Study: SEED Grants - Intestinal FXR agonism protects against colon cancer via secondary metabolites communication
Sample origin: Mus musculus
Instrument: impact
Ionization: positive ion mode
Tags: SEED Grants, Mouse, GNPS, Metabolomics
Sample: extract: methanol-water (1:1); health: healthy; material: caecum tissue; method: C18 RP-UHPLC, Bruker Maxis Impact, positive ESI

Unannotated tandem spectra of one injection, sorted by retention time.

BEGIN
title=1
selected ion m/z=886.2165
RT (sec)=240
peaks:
127.043   6%, 129.101   7%, 149.093   6%, 184.070   6%
330.137   6%, 348.087   31%, 374.063   7%, 375.065   9%
390.041   42%, 408.053   100%, 409.057   20%, 410.047   9%
534.094   8%, 535.095   7%, 552.096   17%, 553.100   10%
633.122   9%, 714.149   24%, 714.659   16%, 715.152   29%
795.178   19%, 795.671   17%, 796.179   6%, 796.675   7%
876.207   6%, 876.714   6%, 877.191   6%, 886.230   21%
END

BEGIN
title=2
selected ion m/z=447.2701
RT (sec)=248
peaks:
93.068   7%, 101.058   20%, 102.061   11%, 110.004   8%
117.073   7%, 120.014   8%, 121.102   7%, 136.118   11%
137.043   12%, 145.101   9%, 150.057   10%, 159.116   13%
184.113   8%, 199.147   15%, 223.124   8%, 225.153   10%
253.192   8%, 262.098   9%, 268.177   9%, 309.221   8%
326.155   12%, 336.699   8%, 411.295   14%, 429.228   7%
429.272   15%, 444.301   11%, 445.279   8%, 447.268   100%
END

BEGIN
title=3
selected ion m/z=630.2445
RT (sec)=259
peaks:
141.054   7%, 146.079   4%, 171.077   4%, 189.092   5%
203.061   5%, 209.144   6%, 244.126   7%, 245.140   4%
273.107   5%, 316.098   5%, 351.137   6%, 359.720   5%
376.170   5%, 393.142   6%, 408.190   7%, 431.199   4%
434.273   5%, 466.199   14%, 467.206   100%, 468.206   22%
469.211   6%, 475.193   5%, 513.336   4%, 553.219   14%
554.230   5%, 568.247   11%, 603.239   5%, 612.235   7%
END

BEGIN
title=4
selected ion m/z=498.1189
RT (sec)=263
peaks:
281.229   4%, 320.068   5%, 347.079   54%, 348.087   100%
349.090   27%, 350.092   6%, 399.257   5%, 498.119   65%
END

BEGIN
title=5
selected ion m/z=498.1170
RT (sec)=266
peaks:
108.082   5%, 122.104   8%, 131.085   6%, 161.094   7%
181.065   5%, 193.127   7%, 251.181   5%, 269.196   8%
271.208   7%, 285.177   6%, 320.066   12%, 347.079   44%
348.085   100%, 348.168   5%, 349.087   21%, 350.088   5%
387.189   5%, 397.283   26%, 398.284   7%, 399.250   10%
400.251   10%, 443.187   5%, 445.220   8%, 455.310   10%
465.120   5%, 481.243   7%, 495.327   7%, 498.117   66%
END

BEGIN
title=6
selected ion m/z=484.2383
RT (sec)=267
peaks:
147.118   8%, 157.102   8%, 175.111   6%, 175.147   7%
185.131   6%, 190.123   6%, 196.110   6%, 197.128   8%
199.147   9%, 209.150   7%, 211.148   16%, 213.162   10%
241.194   6%, 253.196   12%, 269.191   6%, 271.205   9%
283.075   6%, 333.232   8%, 353.257   14%, 358.271   9%
368.260   12%, 369.245   9%, 386.268   100%, 387.272   36%
395.294   18%, 413.304   12%, 468.305   6%, 484.240   11%
END

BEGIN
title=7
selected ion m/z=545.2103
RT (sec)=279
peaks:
199.147   6%, 355.261   6%, 393.209   18%, 394.217   11%
407.168   5%, 409.186   10%, 410.190   7%, 411.220   70%
411.274   5%, 412.221   18%, 427.194   5%, 429.231   92%
430.233   19%, 433.220   5%, 445.224   10%, 447.241   59%
448.240   9%, 465.254   18%, 466.251   8%, 491.177   22%
509.187   37%, 510.188   7%, 511.184   5%, 527.198   100%
528.201   32%, 529.204   10%, 543.205   8%, 545.211   47%
END

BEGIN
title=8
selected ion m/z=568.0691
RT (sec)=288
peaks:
358.070   100%, 359.074   22%, 390.043   7%, 568.069   73%
END

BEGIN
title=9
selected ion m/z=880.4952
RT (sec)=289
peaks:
129.101   17%, 145.098   9%, 159.093   10%, 159.114   13%
165.127   7%, 200.105   11%, 211.138   8%, 212.108   7%
227.104   9%, 289.147   8%, 313.214   8%, 337.248   12%
341.241   8%, 343.256   8%, 355.263   100%, 356.266   22%
359.261   11%, 373.270   52%, 374.273   21%, 431.280   15%
439.183   10%, 454.301   8%, 472.230   8%, 545.213   9%
672.392   8%, 719.360   9%, 808.741   8%, 828.393   8%
END

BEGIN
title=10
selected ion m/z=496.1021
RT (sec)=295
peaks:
95.084   3%, 98.069   3%, 116.076   2%, 149.093   3%
171.080   2%, 187.061   2%, 208.962   2%, 218.979   2%
243.136   2%, 315.172   2%, 333.291   3%, 347.079   8%
348.081   9%, 358.122   2%, 374.065   8%, 375.075   4%
376.073   2%, 377.283   2%, 395.253   4%, 397.278   2%
407.264   2%, 409.189   2%, 449.120   2%, 461.205   2%
468.041   2%, 468.112   10%, 469.106   3%, 496.102   100%
END

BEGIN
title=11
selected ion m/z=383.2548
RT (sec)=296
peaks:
93.069   9%, 106.073   6%, 112.044   7%, 125.047   7%
149.095   6%, 158.120   6%, 175.035   8%, 176.106   11%
187.074   7%, 191.133   6%, 201.128   6%, 216.186   6%
224.148   6%, 229.130   6%, 241.119   8%, 242.918   7%
249.078   6%, 250.183   6%, 261.049   7%, 266.103   8%
295.207   6%, 301.072   7%, 320.116   6%, 327.181   10%
342.192   6%, 345.900   6%, 383.255   100%
END

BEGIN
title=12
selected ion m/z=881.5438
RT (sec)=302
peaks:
261.183   5%, 337.252   8%, 339.266   7%, 355.264   27%
356.263   10%, 357.278   100%, 358.281   17%, 373.272   21%
374.277   7%, 391.285   19%, 392.283   4%
END

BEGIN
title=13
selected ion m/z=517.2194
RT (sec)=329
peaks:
91.054   11%, 105.071   36%, 121.063   18%, 142.937   67%
144.040   34%, 144.937   12%, 148.025   10%, 173.074   13%
174.131   11%, 215.180   12%, 235.163   10%, 255.214   18%
299.161   10%, 346.055   14%, 348.092   43%, 349.083   10%
354.148   10%, 374.064   100%, 375.079   12%, 397.280   21%
409.163   24%, 417.255   10%, 445.221   20%, 447.241   11%
465.251   10%, 484.285   13%, 515.330   10%, 517.221   17%
END

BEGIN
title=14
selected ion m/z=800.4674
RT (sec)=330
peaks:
409.161   100%, 410.166   35%, 411.168   7%, 413.265   8%
414.297   12%, 415.304   6%
END

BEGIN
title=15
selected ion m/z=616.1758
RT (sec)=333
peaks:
97.104   2%, 140.071   2%, 142.923   2%, 171.113   2%
335.238   2%, 378.208   2%, 498.152   2%, 543.145   2%
543.285   1%, 555.166   2%, 557.163   37%, 557.260   2%
558.170   15%, 559.253   2%, 577.256   2%, 595.264   2%
602.979   1%, 614.186   8%, 616.177   100%
END

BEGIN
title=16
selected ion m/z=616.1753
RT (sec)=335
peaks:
498.147   2%, 557.164   35%, 557.244   2%, 558.164   12%
559.166   3%, 614.185   5%, 616.177   100%
END

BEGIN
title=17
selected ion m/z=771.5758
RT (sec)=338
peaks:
283.241   5%, 325.254   18%, 326.259   6%, 343.263   100%
344.267   27%, 355.263   6%, 357.279   30%, 358.282   5%
361.272   8%, 373.271   9%, 375.290   4%, 391.284   4%
END

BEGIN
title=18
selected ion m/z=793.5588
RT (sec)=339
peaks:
399.248   15%, 400.253   7%, 401.267   71%, 402.267   16%
403.270   6%, 409.164   49%, 410.166   9%, 413.266   100%
414.268   29%, 415.280   24%, 431.277   8%
END

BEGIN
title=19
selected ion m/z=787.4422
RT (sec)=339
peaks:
163.149   5%, 221.152   5%, 309.259   6%, 310.263   7%
339.268   22%, 340.273   9%, 355.258   8%, 356.267   9%
357.279   100%, 358.282   32%, 373.275   9%, 374.280   6%
375.286   13%, 391.282   5%, 392.287   5%, 399.247   6%
409.163   54%, 410.167   8%, 413.264   24%
END

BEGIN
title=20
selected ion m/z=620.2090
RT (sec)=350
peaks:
289.944   10%, 290.926   5%, 291.938   6%, 331.953   9%
351.957   7%, 353.955   6%, 393.970   24%, 413.977   14%
415.972   13%, 455.987   18%, 457.980   7%, 475.992   27%
477.990   33%, 478.989   4%, 540.006   100%, 541.008   8%
558.018   29%, 561.194   14%, 620.207   56%
END

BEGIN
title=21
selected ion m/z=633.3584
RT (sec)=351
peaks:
105.069   9%, 117.082   4%, 117.100   4%, 130.053   5%
130.087   7%, 131.085   9%, 142.090   4%, 144.103   7%
145.104   4%, 152.059   3%, 183.066   7%, 185.142   4%
208.965   4%, 242.076   4%, 267.211   4%, 281.226   5%
349.288   4%, 411.253   4%, 456.309   4%, 515.258   7%
553.764   4%, 569.156   3%, 577.302   4%, 578.251   6%
589.024   4%, 612.250   3%, 615.337   3%, 633.358   100%
END

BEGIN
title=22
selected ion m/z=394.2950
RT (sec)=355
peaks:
96.047   42%, 109.072   6%, 118.119   6%, 123.115   6%
125.134   7%, 128.063   5%, 135.972   7%, 200.067   5%
213.044   5%, 217.040   7%, 237.119   6%, 261.077   8%
263.009   6%, 279.045   6%, 295.897   9%, 308.065   5%
312.183   6%, 319.075   6%, 337.117   7%, 346.179   5%
378.310   11%, 394.292   100%
END

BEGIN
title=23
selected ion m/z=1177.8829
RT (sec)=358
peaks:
339.267   6%, 357.278   100%, 358.282   25%, 375.289   16%
785.591   14%, 786.595   6%
END

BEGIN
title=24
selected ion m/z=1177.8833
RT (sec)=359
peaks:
339.268   6%, 357.278   100%, 358.282   24%, 375.289   16%
785.592   12%, 786.595   6%
END

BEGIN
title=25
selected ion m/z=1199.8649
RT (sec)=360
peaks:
415.281   100%, 416.285   24%, 433.292   27%, 434.296   6%
807.572   19%, 808.576   10%
END

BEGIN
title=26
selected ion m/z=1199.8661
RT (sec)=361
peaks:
413.268   10%, 415.281   100%, 416.286   23%, 433.292   29%
434.296   10%, 807.571   11%, 808.573   5%
END

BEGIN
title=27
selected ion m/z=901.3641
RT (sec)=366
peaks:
129.100   9%, 136.075   9%, 155.072   11%, 158.096   6%
159.089   7%, 200.141   6%, 201.087   6%, 226.085   5%
229.121   5%, 246.089   6%, 281.100   10%, 333.172   5%
367.137   17%, 385.220   5%, 453.168   10%, 471.182   9%
486.713   6%, 539.204   10%, 557.217   11%, 558.238   7%
625.249   11%, 647.018   5%, 711.267   5%, 753.427   6%
815.338   11%, 833.554   5%, 898.332   5%, 901.366   100%
END

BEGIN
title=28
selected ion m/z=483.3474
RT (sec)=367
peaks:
107.080   5%, 116.074   5%, 121.102   5%, 123.091   5%
155.013   5%, 175.121   6%, 184.072   6%, 185.137   5%
195.142   5%, 197.117   6%, 245.134   7%, 249.177   5%
263.235   5%, 266.100   5%, 286.914   5%, 299.257   15%
309.090   5%, 341.283   5%, 346.776   5%, 363.133   6%
388.744   5%, 396.960   6%, 426.302   6%, 431.038   5%
441.159   5%, 464.330   5%, 481.346   9%, 483.343   100%
END

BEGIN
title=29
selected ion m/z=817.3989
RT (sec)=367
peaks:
129.104   4%, 136.076   5%, 172.069   5%, 199.023   7%
201.005   4%, 203.016   16%, 205.194   13%, 247.165   5%
257.025   6%, 261.189   7%, 315.038   9%, 359.017   5%
361.037   100%, 362.042   19%, 377.033   38%, 378.033   5%
441.365   5%, 695.369   8%, 698.392   4%, 815.385   71%
817.390   54%
END

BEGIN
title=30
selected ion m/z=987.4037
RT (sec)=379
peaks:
120.082   3%, 129.110   4%, 136.077   4%, 155.077   7%
169.097   4%, 207.120   3%, 230.075   3%, 240.133   4%
281.107   4%, 329.212   4%, 342.148   3%, 367.135   5%
424.193   4%, 453.173   11%, 539.215   9%, 557.213   4%
625.248   9%, 643.244   3%, 699.343   3%, 711.292   5%
729.285   5%, 730.307   3%, 734.724   3%, 781.145   3%
784.445   3%, 815.329   6%, 883.359   4%, 987.406   100%
END
